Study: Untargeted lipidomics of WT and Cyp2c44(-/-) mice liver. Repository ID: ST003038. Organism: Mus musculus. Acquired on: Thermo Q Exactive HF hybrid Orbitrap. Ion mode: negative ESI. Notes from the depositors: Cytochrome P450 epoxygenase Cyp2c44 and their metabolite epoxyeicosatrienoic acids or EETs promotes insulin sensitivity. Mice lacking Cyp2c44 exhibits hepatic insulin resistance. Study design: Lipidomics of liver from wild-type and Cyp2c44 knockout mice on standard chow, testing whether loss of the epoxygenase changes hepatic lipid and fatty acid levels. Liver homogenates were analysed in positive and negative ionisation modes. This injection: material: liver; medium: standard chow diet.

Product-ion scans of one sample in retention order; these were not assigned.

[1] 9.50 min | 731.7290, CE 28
0-4%: 636.9951 / 543.0485 / 234.8004 / 202.2154 / 330.9970 / 121.1544 / 275.0031 / 76.8954
4-15%: 300.9666
50-100%: 731.7297

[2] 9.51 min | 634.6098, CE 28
4-15%: 352.3594 / 263.2382 / 353.3423 / 394.3695 / 604.6046
15-50%: 237.2227 / 335.3329 / 392.3914
50-100%: 634.6150 / 378.3749

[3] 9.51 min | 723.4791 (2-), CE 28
0-4%: 1167.7266 / 592.3656 / 1168.7327
4-15%: 280.2367 / 152.9960 / 415.2263
15-50%: 723.4798
50-100%: 279.2332

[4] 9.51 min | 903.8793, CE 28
0-4%: 270.7626 / 825.4045 / 520.9852 / 89.0340
4-15%: 300.9623 / 844.8599 / 885.8608 / 891.1488
15-50%: 843.8547
50-100%: 903.8768

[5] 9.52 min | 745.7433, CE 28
4-15%: 300.9674 / 713.2048 / 217.2160 / 527.3821 / 604.5177 / 479.6689 / 77.8840 / 136.1471
50-100%: 745.7459

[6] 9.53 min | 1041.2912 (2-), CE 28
4-15%: 724.4809 / 152.9960 / 415.2259
15-50%: 723.9804 / 723.4794 / 280.2364
50-100%: 279.2331

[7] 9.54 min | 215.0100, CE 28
0-4%: 171.1035 / 59.0141 / 197.1190 / 153.1284 / 144.0095 / 106.9813 / 179.1620
50-100%: 215.0101

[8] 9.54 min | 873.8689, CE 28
4-15%: 278.1820 / 605.3482 / 91.1161 / 120.8986
15-50%: 168.0430 / 78.9586
50-100%: 873.8663 / 300.9625 / 813.6890

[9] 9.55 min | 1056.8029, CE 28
4-15%: 280.2359 / 152.9959 / 743.2094 / 723.9819
15-50%: 300.9749 / 283.2686 / 723.4763 / 327.2318
50-100%: 279.2334 / 1056.7968

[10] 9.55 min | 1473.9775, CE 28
0-4%: 695.4668 / 721.4805
4-15%: 415.2263 / 280.2367 / 433.2367
15-50%: 152.9960 / 305.2493
50-100%: 279.2332 / 1473.9819

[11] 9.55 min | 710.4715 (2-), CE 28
0-4%: 254.2207 / 1141.6993 / 389.2089
4-15%: 280.2370 / 152.9960 / 415.2264 / 300.9801
15-50%: 253.2172 / 710.4702
50-100%: 279.2333

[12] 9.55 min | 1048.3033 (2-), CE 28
4-15%: 724.4822 / 152.9961 / 415.2263
15-50%: 723.4799 / 723.9810 / 280.2366
50-100%: 279.2333

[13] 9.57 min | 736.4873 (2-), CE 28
0-4%: 1193.7489 / 300.9734 / 737.9922
4-15%: 152.9961 / 415.2261 / 306.2531
15-50%: 305.2493 / 736.4891 / 280.2368
50-100%: 279.2332

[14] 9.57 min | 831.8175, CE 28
4-15%: 813.8088 / 281.2497 / 280.2373 / 772.6201
15-50%: 771.6406 / 300.9640 / 78.9586 / 168.0437 / 279.2323
50-100%: 831.8191

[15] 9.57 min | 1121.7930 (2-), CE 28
0-4%: 217.5088 / 416.2290 / 1121.8097
4-15%: 724.4822 / 415.2258 / 724.9820
15-50%: 723.9808 / 280.2371 / 723.4819
50-100%: 279.2332

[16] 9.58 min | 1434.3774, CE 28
4-15%: 901.8630 / 270.7350
15-50%: 300.9588
50-100%: 279.2326 / 152.9956

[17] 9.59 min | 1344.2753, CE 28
4-15%: 237.2224 / 300.9528 / 349.3481 / 366.3747
15-50%: 392.3910 / 393.3932
50-100%: 648.6302 / 649.6339 / 695.6384 / 694.6362

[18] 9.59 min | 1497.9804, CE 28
0-4%: 697.4831 / 743.4653
4-15%: 415.2260 / 433.2362 / 280.2367 / 327.2334
15-50%: 152.9961 / 281.2489
50-100%: 279.2333 / 1497.9827

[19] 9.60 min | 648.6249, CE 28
4-15%: 263.2382 / 367.3581 / 408.3855 / 618.6199 / 393.3943
15-50%: 237.2227 / 349.3484 / 366.3749
50-100%: 648.6306 / 392.3909

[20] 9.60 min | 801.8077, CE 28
0-4%: 279.2332 / 89.0897 / 742.5388 / 89.0968 / 255.2334 / 217.2228
50-100%: 801.8088

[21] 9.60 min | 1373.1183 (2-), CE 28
0-4%: 724.9847 / 1048.8013
4-15%: 415.2261 / 281.2484
15-50%: 723.4799 / 723.9811 / 724.4841 / 280.2366
50-100%: 279.2333

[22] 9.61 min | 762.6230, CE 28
0-4%: 327.2336
4-15%: 255.2337
15-50%: 68.9949
50-100%: 112.9860

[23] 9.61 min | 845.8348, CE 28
0-4%: 93.9821 / 786.6615 / 759.7676
4-15%: 785.6558 / 827.8206 / 168.0436 / 300.9695 / 78.9586 / 783.8317
50-100%: 845.8343

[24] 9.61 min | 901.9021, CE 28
4-15%: 844.8535 / 841.6962 / 73.0289 / 884.8908 / 78.9586 / 300.9775 / 168.0438
15-50%: 883.8857
50-100%: 901.8934 / 843.8538

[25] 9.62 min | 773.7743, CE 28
0-4%: 85.9807 / 145.0400 / 120.0935
4-15%: 300.9644
50-100%: 773.7758

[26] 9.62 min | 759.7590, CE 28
0-4%: 524.3297 / 339.3765 / 308.1213 / 83.9686 / 183.0508 / 58.9180
4-15%: 300.9466
50-100%: 759.7605

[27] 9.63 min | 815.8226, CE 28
0-4%: 300.9752 / 773.7814 / 309.2847 / 625.5346 / 399.9588 / 338.3142 / 428.0706 / 738.1596 / 203.9712
50-100%: 815.8222

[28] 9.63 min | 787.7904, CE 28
0-4%: 300.9877 / 283.2646 / 83.9633 / 727.3051 / 353.0358 / 429.1719
4-15%: 300.9470 / 139.0073 / 281.2508
50-100%: 787.7913

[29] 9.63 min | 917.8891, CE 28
4-15%: 900.8804 / 300.9752 / 367.3583 / 857.8602
15-50%: 858.6929 / 883.8842 / 395.3902
50-100%: 917.8973 / 899.8817 / 255.2331

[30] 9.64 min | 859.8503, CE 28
0-4%: 73.0287 / 75.0706
4-15%: 300.9708 / 841.8552 / 799.8263
15-50%: 78.9587 / 168.0435 / 800.6748
50-100%: 859.8497 / 799.6704

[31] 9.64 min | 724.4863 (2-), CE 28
0-4%: 1169.7432
4-15%: 280.2366 / 152.9961 / 415.2260 / 282.2520
15-50%: 281.2488 / 724.4880
50-100%: 279.2333

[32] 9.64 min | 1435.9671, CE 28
0-4%: 281.2474 / 241.2172
4-15%: 300.9744 / 415.2252 / 265.2154 / 695.4591
15-50%: 152.9960 / 267.2331
50-100%: 279.2331 / 1435.9645

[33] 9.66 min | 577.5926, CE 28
0-4%: 519.0503 / 519.1523 / 168.1971
4-15%: 217.2263
50-100%: 577.5938

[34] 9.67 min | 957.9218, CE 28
0-4%: 883.8867 / 911.8946 / 677.7702 / 482.8047 / 192.9041
4-15%: 300.9653 / 939.9169 / 900.8905
15-50%: 899.8813
50-100%: 957.9252

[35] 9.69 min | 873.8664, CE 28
0-4%: 97.0960 / 300.9433 / 856.8630 / 300.9871 / 813.8112 / 811.8633 / 97.1037 / 78.9587
4-15%: 855.8545
50-100%: 873.8647

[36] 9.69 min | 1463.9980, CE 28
0-4%: 267.2328 / 281.2498 / 293.2495
4-15%: 415.2265 / 433.2371 / 280.2369
15-50%: 152.9961 / 295.2652
50-100%: 279.2333 / 1463.9982

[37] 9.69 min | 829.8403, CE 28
0-4%: 300.9448 / 78.9584 / 123.8651
4-15%: 770.5712 / 283.2648 / 300.9837 / 769.6234 / 281.2494
15-50%: 279.2335
50-100%: 829.8389

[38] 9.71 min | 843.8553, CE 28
0-4%: 300.9531 / 783.6465 / 177.1468 / 100.1182 / 66.0216 / 168.2045 / 119.0333
50-100%: 843.8549

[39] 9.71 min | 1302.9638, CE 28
0-4%: 255.2030 / 96.9698 / 229.1955 / 256.2343 / 992.7335
4-15%: 283.2425 / 300.9755
15-50%: 327.2330
50-100%: 1302.9619 / 255.2331

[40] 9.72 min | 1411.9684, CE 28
4-15%: 415.2258 / 377.2099 / 395.2207 / 433.2375 / 255.2334
15-50%: 281.2486
50-100%: 1411.9651 / 279.2332 / 241.2175 / 152.9961

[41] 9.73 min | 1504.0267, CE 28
0-4%: 305.2492 / 281.2481
4-15%: 415.2259 / 280.2366 / 433.2357 / 723.4945
15-50%: 307.2650 / 152.9960
50-100%: 279.2333 / 1504.0275

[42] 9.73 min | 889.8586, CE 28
4-15%: 871.8691 / 336.8525 / 135.0750 / 160.1131 / 148.1787
15-50%: 844.8613 / 300.9463
50-100%: 843.8590

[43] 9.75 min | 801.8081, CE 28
0-4%: 272.0318 / 168.0427 / 97.8599 / 459.3563
4-15%: 300.9474
15-50%: 742.5444 / 255.2327
50-100%: 801.8088 / 279.2333

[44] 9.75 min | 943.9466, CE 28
0-4%: 901.9073 / 926.9371
4-15%: 925.9325 / 886.9094 / 300.9720 / 73.0287 / 897.9365 / 883.8861
15-50%: 885.9005
50-100%: 943.9408

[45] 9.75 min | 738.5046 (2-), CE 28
4-15%: 255.2332 / 415.2262
15-50%: 281.2488 / 307.2652 / 303.2344 / 309.2798 / 280.2369 / 152.9961
50-100%: 279.2333 / 738.5059

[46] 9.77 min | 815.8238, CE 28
0-4%: 259.7137
4-15%: 300.9393 / 680.8417 / 571.1212 / 123.9113
15-50%: 300.9794
50-100%: 815.8234

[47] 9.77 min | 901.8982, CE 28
0-4%: 128.0340 / 202.1223
4-15%: 300.9503 / 883.8840 / 855.8948 / 839.9034
50-100%: 901.8967

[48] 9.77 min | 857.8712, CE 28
0-4%: 136.9262 / 83.9760
4-15%: 78.9587 / 168.0435 / 300.9636 / 798.6543 / 255.2313
15-50%: 797.6597
50-100%: 857.8682

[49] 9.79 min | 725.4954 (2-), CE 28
4-15%: 679.6788 / 282.2518 / 283.2655 / 678.6783 / 415.2274
15-50%: 725.4956 / 152.9960 / 280.2373
50-100%: 279.2333 / 281.2489

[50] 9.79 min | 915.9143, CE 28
0-4%: 855.8615 / 853.9103 / 300.9694 / 815.2723 / 383.2382 / 181.0851
4-15%: 897.9009
50-100%: 915.9118

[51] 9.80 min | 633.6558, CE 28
0-4%: 61.0204 / 317.3594 / 479.0923 / 138.1489 / 238.2141 / 187.0007
4-15%: 300.9716
50-100%: 633.6564

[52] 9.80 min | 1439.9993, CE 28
4-15%: 255.2327 / 241.2179 / 295.2647 / 415.2268
15-50%: 281.2488 / 269.2491 / 267.2330
50-100%: 1439.9985 / 279.2331 / 152.9961

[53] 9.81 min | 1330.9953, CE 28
0-4%: 147.8882 / 216.1242 / 229.1960 / 281.2503 / 152.9960 / 284.2723
4-15%: 255.2329
15-50%: 283.2683 / 327.2329
50-100%: 1330.9924

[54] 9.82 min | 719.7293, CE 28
4-15%: 281.2477 / 73.0288 / 673.7145 / 279.2340 / 59.0141 / 257.9006 / 629.4731 / 101.0185
15-50%: 300.9635
50-100%: 719.7287

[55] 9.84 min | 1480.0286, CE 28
4-15%: 415.2256 / 307.2648 / 433.2362 / 280.2366 / 283.2645
15-50%: 281.2488 / 309.2806
50-100%: 279.2332 / 1480.0273 / 152.9960

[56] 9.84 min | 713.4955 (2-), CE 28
4-15%: 282.2523 / 256.2364 / 280.2367 / 391.2260 / 1145.7377
15-50%: 255.2332 / 279.2334 / 713.4957 / 152.9963
50-100%: 281.2491

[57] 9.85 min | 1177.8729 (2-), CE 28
4-15%: 307.2646 / 714.4980
15-50%: 255.2333 / 726.5030 / 713.9969 / 713.4951 / 727.0056 / 282.2519
50-100%: 281.2490 / 279.2332

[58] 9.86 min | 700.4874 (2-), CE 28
4-15%: 256.2372 / 391.2277 / 300.9468 / 300.9884 / 280.2376
15-50%: 152.9957
50-100%: 255.2333 / 281.2489 / 279.2334 / 700.4888

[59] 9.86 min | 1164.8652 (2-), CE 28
4-15%: 256.2358
15-50%: 700.4867 / 714.4969 / 700.9853 / 282.2522
50-100%: 281.2490 / 255.2332 / 279.2332 / 713.4952 / 713.9973

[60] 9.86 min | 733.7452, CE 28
4-15%: 217.9742 / 651.1360 / 300.9610 / 211.7974 / 281.2504 / 325.7214 / 398.9865 / 160.9842
15-50%: 59.0142
50-100%: 733.7470
